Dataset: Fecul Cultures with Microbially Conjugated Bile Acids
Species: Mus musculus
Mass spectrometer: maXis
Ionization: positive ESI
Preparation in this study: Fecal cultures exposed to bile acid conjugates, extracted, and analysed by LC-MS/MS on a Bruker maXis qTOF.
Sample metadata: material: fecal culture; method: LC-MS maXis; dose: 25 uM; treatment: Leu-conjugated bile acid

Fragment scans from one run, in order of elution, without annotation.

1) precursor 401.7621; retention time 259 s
87.1001|64 110.0695|137 120.0540|51 145.0811|69 165.0895|56 166.0599|221 191.1097|59 198.0821|46 207.1617|51 211.1435|55 221.0308|51 221.0693|52 223.1577|251 229.1537|722 230.1590|62 234.1239|354 235.0604|67 235.1335|59 251.1497|1000 252.1513|160 261.1368|225 263.1431|70 268.1585|58 273.0993|47 279.1424|58 287.6946|52 302.2235|56 324.2292|90 364.2339|333 365.2360|250 376.1944|258 377.1964|72 392.2360|62 396.2249|58

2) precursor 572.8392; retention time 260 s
201.1226|38 229.1171|37 229.1524|1000 230.1550|120 251.1485|26 343.1626|22 565.3065|34

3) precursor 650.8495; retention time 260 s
136.0714|136 183.1484|66 201.1210|250 209.0983|64 212.1001|90 213.0828|135 228.0955|73 228.1328|59 229.1590|82 230.1118|1000 231.0946|884 232.1033|145 244.1269|171 245.1270|83 263.1442|86 281.1906|67 295.1428|59 300.1890|591 301.1920|92 302.1500|80 337.2150|175 345.1870|67 356.1340|59 365.2184|213 392.2386|59 399.1968|104 435.2634|72 440.2469|59 463.2487|107 529.3058|72 584.3415|78 594.3182|121 595.3122|151 596.3003|74 609.3500|130 610.3386|63

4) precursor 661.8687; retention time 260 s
86.0985|33 101.0718|37 115.0943|35 120.0789|26 136.0765|48 173.1268|42 183.1524|25 199.1169|25 201.1219|32 202.0211|35 209.0954|26 229.1498|34 230.1133|67 230.1626|27 231.0988|81 244.1250|25 245.1098|1000 246.1141|103 263.1372|46 298.1732|52 300.1852|75 338.1245|27 342.1883|32 344.1796|64 373.1698|69 397.2429|65 452.2830|24 468.3225|41 476.2938|24 496.3115|104 497.3033|27 556.3210|41 583.3143|155 584.3111|31 584.3398|32 657.4175|27

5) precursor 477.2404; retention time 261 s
120.0788|348 141.0922|38 143.1107|54 148.0586|62 173.0945|37 174.1232|32 217.1308|152 227.1067|51 229.1556|34 245.1123|1000 246.1117|202 253.1543|40 267.1433|114 268.1499|57 295.1419|284 295.1829|42 296.1422|143 309.1677|31 316.1608|127 320.1686|31 358.1212|32 359.2095|40 369.2025|33 392.1978|43 394.2028|152 395.2189|38 397.1863|41 415.2282|40 463.2258|43 463.2496|49 465.2499|103 471.2251|33

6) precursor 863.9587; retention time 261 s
147.0746|31 244.1275|1000 245.1313|146 300.1850|43 301.1944|27 357.2125|39 463.2523|79 656.3203|133 657.3330|49 707.3698|94 708.3756|28

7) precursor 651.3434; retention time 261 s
155.0766|55 173.1269|54 189.0337|50 198.1390|36 201.1236|135 202.1300|55 223.1573|37 229.1523|175 230.1093|194 231.0964|1000 232.0948|57 244.1284|119 264.1385|53 293.1487|56 300.1888|252 327.1487|38 337.2220|70 365.2148|105 366.2187|100 374.1860|34 399.2243|46 435.2639|41 438.2841|37 446.2683|41 463.2653|40 464.2542|50 465.2565|37 470.7410|51 497.2522|34 507.2511|39 526.0447|52 582.3638|36 595.3024|102 609.3305|83 616.7769|39 624.3636|38

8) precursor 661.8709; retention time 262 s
86.0961|83 120.0793|83 121.0767|43 137.0768|50 143.1126|48 148.0590|62 166.0730|55 172.1217|41 185.1565|50 199.1077|43 201.1199|79 202.1146|42 203.1131|50 227.1051|53 229.1510|91 230.1145|104 231.0944|231 245.1114|1000 246.1090|137 279.1646|56 298.1697|53 299.1754|54 300.1908|161 344.1752|69 345.1331|48 345.1771|84 359.1460|41 373.1689|64 397.2432|64 435.2589|43 458.1582|40 496.3059|89 497.3156|43 583.3209|53 597.2787|43 597.3163|41

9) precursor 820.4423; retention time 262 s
89.1063|62 133.0580|56 159.0780|81 187.0974|56 201.1022|51 219.0999|55 229.1496|153 230.1037|53 230.1566|64 244.1273|1000 245.1276|131 248.1268|82 288.1969|46 295.1527|42 323.1459|51 357.2121|97 359.2070|76 360.1954|44 361.2025|45 364.1272|50 440.2405|73 440.2689|56 573.7596|45 620.3450|91 621.3455|114 623.2997|49 642.3077|66 656.3204|194 657.3216|62 718.4008|42 733.0457|69 736.4247|47 807.0020|75

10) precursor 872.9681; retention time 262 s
166.0914|21 169.1290|21 197.1331|23 215.1395|31 217.1310|26 227.1071|38 229.1538|41 230.1048|21 244.1252|1000 245.1351|53 246.1331|47 272.2025|20 300.1882|61 357.2031|30 444.2387|28 463.2480|120 656.3241|180 657.3201|65 662.3376|24 678.3143|22 690.3515|21 707.3770|100 708.3701|21 752.9984|20 866.7689|20 870.4815|21

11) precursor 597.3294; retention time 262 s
70.0650|48 132.1004|81 136.0733|105 183.1470|99 197.1365|50 201.1198|100 202.1175|58 209.0925|44 213.0892|48 218.1360|48 229.1536|1000 230.1080|45 230.1467|83 231.1590|85 233.0990|54 249.1531|227 258.1020|81 259.0979|45 267.1240|46 277.1504|119 284.1234|55 287.0874|62 294.1279|41 341.1776|41 380.2045|48 405.2087|144 421.1653|59 426.7603|44 438.2412|46 441.7641|45 515.2720|41 534.2608|135 536.2549|51 567.3300|48 574.2518|43 595.3078|47

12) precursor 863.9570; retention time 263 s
244.1281|1000 245.1312|108 300.1910|74 357.2120|57 463.2549|66 656.3248|132 657.3306|35 707.3806|48 708.3823|29

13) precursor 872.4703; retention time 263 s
197.1294|22 201.1261|27 212.1474|23 226.1126|26 244.1270|1000 245.1295|94 246.1310|24 300.1920|109 301.1890|53 357.2158|89 435.2614|22 463.2533|61 464.2529|32 643.7994|22 655.3536|25 656.3254|126 657.3148|37 707.3824|72 708.3799|41 854.9289|34 865.4784|25

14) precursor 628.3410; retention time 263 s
136.0759|44 150.0551|149 152.0522|33 169.0948|37 171.1474|90 183.1571|24 187.1055|137 199.1074|23 199.1449|86 200.1390|23 211.0925|28 214.1361|29 215.1055|38 227.1033|121 228.1036|33 229.1510|1000 230.1543|66 231.1541|28 249.1282|122 250.1300|64 279.1778|23 285.1562|24 298.1845|26 326.1643|24 344.1333|43 364.2163|23 390.2083|35 405.7099|26 445.1992|23 475.2280|87 476.2444|26 477.2242|24 583.3251|79 603.2885|24 607.3130|23 608.3282|26

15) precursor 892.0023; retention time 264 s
101.0672|51 203.1056|47 229.1528|754 230.1093|54 230.1570|211 244.1264|133 249.1653|59 258.1028|260 277.1523|128 292.1248|67 303.0421|45 405.2079|259 406.2185|105 473.2709|44 506.2687|79 507.2717|61 517.2410|54 530.2894|94 531.3030|70 534.2522|520 535.2498|137 536.2678|63 627.3342|57 631.3132|44 686.3937|130 687.4075|71 730.3732|78 731.3784|102 777.9479|44 843.4598|209 844.4800|90 845.4540|50 882.5163|66 889.4841|115 890.4918|78 892.0020|1000

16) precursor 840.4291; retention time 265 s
130.0662|40 155.1145|35 159.0906|118 173.1242|36 197.1311|40 209.0917|54 213.0838|46 229.1526|636 230.1527|88 235.1385|121 244.1311|52 245.1134|78 263.1359|33 277.1284|44 322.1512|306 323.1561|56 327.1292|86 328.2278|110 333.1160|40 339.2115|47 350.1472|800 351.1538|199 394.2029|34 404.1873|35 426.2086|110 449.2083|79 468.1886|66 513.2106|1000 514.2114|299 515.2142|43 584.2880|83 585.2879|112 595.2454|77 612.2831|206 613.2811|80 840.4336|78

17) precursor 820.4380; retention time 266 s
103.0389|60 136.0723|161 147.0689|62 169.0912|56 225.1195|53 229.0954|57 229.1585|60 230.1125|59 230.1513|64 244.1307|1000 245.1327|73 352.1416|60 360.1885|172 371.1668|57 457.2691|60 641.3674|80 664.8317|88

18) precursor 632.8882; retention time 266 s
187.1062|123 215.1002|59 229.1529|1000 230.1560|139 630.8506|21

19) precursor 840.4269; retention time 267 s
120.0853|28 136.0761|58 159.0909|97 197.1277|36 229.1516|751 230.1538|83 231.1688|35 235.1352|37 244.1278|55 263.1391|31 305.1287|35 322.1527|353 323.1596|81 327.1287|60 328.2230|146 329.2241|31 333.1249|30 350.1478|909 351.1465|178 352.1552|28 360.1844|30 426.2101|63 449.2155|42 468.1856|76 469.2021|32 496.1802|47 497.1806|30 513.2103|1000 514.2189|275 515.2114|99 584.2874|199 585.2867|97 612.2817|353 613.2845|192 614.2844|58 840.4234|79

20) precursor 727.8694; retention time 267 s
127.0823|42 151.0607|43 153.0468|35 159.0943|34 175.1066|41 183.1466|34 197.0878|45 202.0823|38 211.1483|35 215.1392|42 229.1519|92 230.1213|45 230.1553|35 246.1371|57 276.1402|45 279.1313|1000 280.1355|176 281.1355|90 314.0439|37 341.1468|34 343.1509|40 385.1197|41 428.2425|44 442.1888|53 461.2684|47 471.2233|42 539.2668|147 620.2375|41 641.3671|35 644.3997|39 647.3114|34 667.3817|35

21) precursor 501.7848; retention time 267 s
91.0534|58 129.0999|81 136.0760|133 155.0781|207 183.1474|104 185.1646|563 213.1570|427 214.1604|127 217.1343|208 219.0923|62 229.1533|1000 230.1530|142 232.1425|60 245.1285|366 246.1320|93 247.1312|63 252.1283|58 261.1248|116 262.1240|99 263.1134|64 268.1657|78 273.1283|101 286.1666|229 302.1421|120 304.2188|71 337.2141|100 343.1826|65 371.2128|92 383.2295|681 388.1874|71 390.1774|65 399.2050|418 400.2022|107 408.1902|151 473.2723|59 478.2671|71

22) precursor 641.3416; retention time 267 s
119.0877|62 120.0809|64 123.0400|46 183.1471|68 185.1611|60 187.1089|234 215.1002|90 216.1024|54 229.1539|1000 230.1565|165 241.1542|60 251.1357|70 263.1515|54 266.1533|49 277.0966|49 294.1544|73 295.0492|59 297.1555|44 343.1726|51 348.1587|50 357.1153|49 364.1380|51 380.2098|45 385.0724|45 438.2279|47 461.2668|120 462.2730|48 470.7337|58 475.2392|44 542.2824|45 589.8045|44 633.7178|51

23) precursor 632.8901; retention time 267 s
187.1062|118 188.1093|21 215.1008|56 229.1526|1000 230.1555|178

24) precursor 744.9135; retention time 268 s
86.0948|32 169.1330|78 197.1239|38 211.1420|48 213.1212|38 229.1519|1000 230.1535|105 231.1578|31 302.1502|45 338.1326|82 339.2199|32 367.2333|66 374.2210|25 376.2111|46 409.2044|234 410.2075|31 437.2012|448 438.2086|37 441.3002|183 442.3065|57 513.3089|28 526.8138|34 530.2874|58 531.3109|33 550.2883|304 551.2835|26 579.3274|27 607.3230|72 608.3089|36 625.3683|139 626.3693|33 686.4000|66 690.8193|25 693.8578|30 697.1805|26 742.4427|296

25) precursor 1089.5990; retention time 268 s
155.1192|31 229.1560|93 277.0776|48 300.1850|31 383.2290|766 384.2315|169 385.2274|47 399.2041|33 408.1961|38 463.2651|77 464.2532|56 479.2682|33 560.3137|36 565.3080|32 584.3163|41 627.3522|655 628.3578|273 629.3526|79 679.3668|83 707.3792|120 708.3713|47 790.4155|105 791.4242|65 792.4152|41 805.9107|36 861.4512|33 889.4816|38 890.4868|42 904.4573|38 973.9780|32 1068.8463|32 1078.2233|36 1082.7374|50 1087.4635|50 1087.5895|31 1089.6021|1000

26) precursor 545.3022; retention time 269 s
136.0742|145 155.0790|186 173.1277|704 174.1284|137 183.1497|40 201.1219|994 202.1247|90 217.0765|38 217.1344|116 229.1533|1000 230.1549|207 231.1557|55 235.1396|87 245.1260|145 246.1324|71 255.1712|43 261.1197|59 263.1362|64 282.1821|69 286.1768|366 300.1912|654 301.1990|68 302.1592|35 332.1570|37 337.2237|74 360.1840|35 383.2265|943 384.2292|149 385.2409|52 399.2019|250 400.2086|48 417.2313|45 435.2605|38 463.2636|45 530.2988|64 532.3080|39

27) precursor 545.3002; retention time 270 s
136.0740|114 155.0791|201 173.1270|831 174.1312|63 183.1518|34 201.1210|1000 202.1235|130 217.1313|280 229.1528|980 230.1546|213 233.1237|50 235.1431|94 245.1280|188 246.1308|42 255.1644|35 263.1407|97 268.1624|38 270.1360|45 286.1736|231 300.1906|655 301.1906|120 302.1447|36 337.2183|82 342.1822|53 365.2150|35 371.2123|43 383.2268|909 384.2287|259 385.2425|48 399.2004|185 400.2089|59 408.1918|73 435.2588|78 445.2457|53 463.2561|119 530.2911|80

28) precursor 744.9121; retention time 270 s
169.1313|98 183.1473|30 197.1262|57 229.1525|1000 230.1559|144 231.1585|22 310.2129|26 338.1304|62 367.2305|78 388.7390|24 409.2031|195 410.2141|22 411.2082|23 419.1844|27 437.2003|525 438.2038|157 439.2051|38 522.2884|44 523.2914|23 526.8165|24 527.3116|25 530.2695|36 530.3010|45 550.2836|289 551.2889|60 607.3028|104 608.3096|47 624.8725|53 625.3702|27 625.4156|21 686.3994|85 687.3974|28 742.4489|22

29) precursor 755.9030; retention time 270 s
136.0761|38 169.1305|59 170.1419|45 183.1494|40 215.1400|53 229.1520|1000 230.1552|70 245.1222|60 302.1422|45 310.2173|46 335.2141|35 338.1305|77 360.1846|79 371.1941|65 409.2112|83 436.2136|37 437.2015|424 438.2048|133 456.2237|40 522.2813|40 527.3128|36 527.8314|45 530.2903|108 531.2908|64 550.2791|284 551.2822|72 607.3065|196 608.3135|36 609.3263|40 628.3457|45 686.4017|67 687.3939|80 705.3470|41 745.4139|60 745.9092|51 755.9080|122

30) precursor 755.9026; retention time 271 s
136.0757|76 137.0599|55 169.1299|46 217.1411|41 229.1526|1000 230.1553|164 263.1449|64 296.1471|57 302.1427|34 318.1826|34 335.1706|37 338.1261|63 409.2044|149 437.2028|179 438.2007|137 460.2662|35 463.2578|49 507.9139|34 522.2955|77 525.3192|34 526.8109|37 530.2906|87 550.2805|142 551.2878|34 551.3365|50 561.3024|44 586.2835|41 588.3035|36 607.2930|75 607.3428|34 608.3318|34 626.4019|41 647.3270|36 686.4058|86 695.0021|35 745.4360|60

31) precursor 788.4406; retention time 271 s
136.0807|41 187.1046|36 187.1409|155 215.1361|102 229.1511|1000 230.1526|118 237.1118|26 244.1276|31 263.1260|23 315.0711|26 316.1843|53 337.1844|21 345.1774|26 392.1779|22 393.2208|26 413.2002|27 431.2051|36 431.2365|33 439.2888|55 440.2903|34 479.2710|29 512.2767|26 513.2421|33 530.2869|42 531.2724|39 548.3032|26 594.0126|22 599.3245|32 660.3226|38 679.2595|24 680.8633|22 689.4160|31 714.4200|23 773.8535|26 785.3769|25 788.4504|58

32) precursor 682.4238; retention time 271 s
87.0963|50 112.0492|52 129.1052|47 145.0469|62 165.1288|70 169.1313|51 185.1623|246 187.0670|52 188.1359|47 211.1489|78 213.1599|137 217.0849|129 227.1353|57 229.1550|1000 230.1540|148 231.1676|423 245.1242|57 263.1349|60 292.1266|53 316.1497|66 351.0997|48 353.2144|47 360.1901|70 423.1229|50 439.2899|52 440.2937|49 441.3033|66 506.2687|53 535.2599|51 560.2376|61 567.3557|64 608.3123|71 624.3908|52 642.8763|47

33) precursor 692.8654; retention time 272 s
120.0810|166 121.0762|42 171.1116|59 224.1081|38 228.1301|50 229.1534|214 230.1587|42 244.1316|54 245.1105|374 247.1463|40 267.1459|651 268.1501|115 269.1577|46 295.1419|1000 296.1442|251 297.1584|40 318.1754|115 322.1859|40 334.1728|39 342.1715|47 349.1915|61 350.1970|46 366.1620|40 394.2125|533 395.2115|136 396.2193|42 437.2488|108 456.2065|39 461.2499|40 465.2488|220 466.2448|116 530.2917|46 584.3157|52 647.3060|41 676.3550|61 682.3884|62

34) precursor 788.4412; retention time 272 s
187.1399|155 215.1360|193 229.1521|1000 230.1554|128 316.1843|34 342.2368|25 431.2140|64 439.2901|71 530.2787|45 788.4396|82

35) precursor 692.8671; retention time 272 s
86.0960|47 120.0785|146 121.0823|48 200.1393|146 204.1311|84 213.0428|47 217.1235|63 228.1307|84 229.1521|243 235.1082|49 245.1108|430 246.1118|86 249.1513|48 267.1460|750 268.1491|148 295.1424|1000 296.1421|187 297.1429|87 349.1882|56 351.1986|154 352.2027|71 360.1963|50 394.2101|636 395.2178|107 437.2527|50 455.2548|54 460.7480|46 465.2446|285 466.2438|162 467.2426|49 472.3044|69 532.3250|52 583.3228|61 676.3510|88 677.3698|52 692.8602|60

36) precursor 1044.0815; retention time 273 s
244.1360|43 245.1107|1000 246.1140|88 296.1944|30 329.1527|30 366.1310|27 373.1718|87 374.1666|46 486.2440|28 583.3204|101 585.3276|29 636.3593|34 827.4242|386 828.4296|124 829.4185|80 882.8671|27 926.5063|28 992.2047|28 1025.5663|29 1041.7438|38 1041.9574|40

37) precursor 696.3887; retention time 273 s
101.0755|26 148.0583|34 183.1131|30 200.1383|344 204.1394|29 209.0926|34 227.0965|41 228.0969|36 228.1299|263 229.1516|137 230.1577|29 242.1448|31 245.1113|1000 246.1128|188 247.1138|39 267.1470|104 268.1514|43 268.2023|29 295.1375|190 296.1499|119 318.1755|64 342.1754|77 373.1725|25 394.2066|175 395.2106|67 427.2638|29 455.2608|67 465.2463|80 466.2516|59 486.2675|29 583.3163|174 584.3245|69 585.3287|29 638.3531|50 683.4035|27 693.3710|40

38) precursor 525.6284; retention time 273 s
101.0662|140 110.0703|74 127.0488|85 133.0798|81 133.9787|68 150.1303|67 166.1133|62 187.1429|777 188.1469|72 189.1508|70 204.1296|59 213.1534|62 215.1361|298 225.1293|66 226.1640|58 229.1514|1000 230.1593|219 235.1280|105 279.1090|64 314.1719|63 316.1414|103 316.1862|135 333.1595|61 349.4160|55 431.2200|56 461.2914|131 490.7617|95 505.3592|64 512.2736|73

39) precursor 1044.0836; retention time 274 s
245.1106|1000 246.1144|133 356.1385|33 373.1668|105 374.1782|34 486.2645|39 535.3206|43 583.3200|68 584.3219|31 827.4247|344 828.4221|168 829.4412|74 865.4932|25 926.4898|56 927.4956|31 1044.0753|25

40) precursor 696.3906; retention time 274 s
101.0702|24 155.1132|21 183.1084|39 200.1369|249 227.1000|24 228.1310|185 229.1489|58 242.1498|23 245.1106|1000 246.1112|70 247.1172|32 267.1448|54 268.1494|21 295.1408|82 296.1419|44 296.1994|23 314.1882|23 315.1877|23 325.1830|33 342.1775|53 343.1816|25 394.2112|31 417.7309|22 427.2581|24 442.2396|22 455.2589|104 457.2736|26 465.2415|32 472.2902|34 486.2741|31 555.3291|30 583.3159|177 584.3229|59 585.3237|21 638.3499|33 639.3447|37
